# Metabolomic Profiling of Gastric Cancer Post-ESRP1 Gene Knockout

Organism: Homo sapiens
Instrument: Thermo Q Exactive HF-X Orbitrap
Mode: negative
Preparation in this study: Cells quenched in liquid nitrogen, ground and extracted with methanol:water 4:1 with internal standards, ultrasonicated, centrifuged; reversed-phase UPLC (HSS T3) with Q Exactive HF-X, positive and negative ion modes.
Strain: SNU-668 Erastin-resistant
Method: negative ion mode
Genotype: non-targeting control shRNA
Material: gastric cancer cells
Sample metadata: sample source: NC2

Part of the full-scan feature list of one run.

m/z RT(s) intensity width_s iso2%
116.920 377 3.1e6 9 -
463.293 377 1.6e6 2 -
195.801 377 5.5e5 5 -
217.865 377 5.5e5 4 -
542.301 377 5.2e5 3 -
179.891 377 5.1e5 7 -
492.308 377 4.5e5 4 -
321.814 377 3.9e5 13 -
590.345 377 3.6e5 3 -
338.812 377 3.3e5 3 -
193.879 377 2.8e5 12 -
383.142 377 3.5e6 5 44
163.896 377 2.8e6 22 -
132.899 377 1.9e6 10 -
197.754 377 1.3e6 6 -
410.161 377 1.3e6 4 -
422.267 377 1.2e6 3 -
337.184 377 9.5e5 5 -
269.212 377 8.8e5 6 -
460.282 377 8.6e5 3 -
841.533 377 3.5e5 9 -
552.329 377 3.2e5 4 -
146.972 377 3.1e5 3 -
443.098 377 3.0e5 5 -
91.019 378 5.8e5 13 -
399.116 378 5.7e5 4 -
386.027 378 4.9e5 4 -
441.101 378 3.9e5 4 -
302.746 378 2.8e5 12 -
709.505 378 1.7e6 5 39
197.857 378 1.5e6 23 -
195.758 378 1.1e6 6 -
719.534 378 9.9e5 5 -
659.512 378 9.2e5 4 -
197.818 378 7.4e5 3 -
393.171 378 7.1e5 4 -
199.751 378 6.7e5 25 -
319.228 378 6.7e5 3 -
778.558 378 6.4e5 13 -
510.236 378 4.1e5 2 -
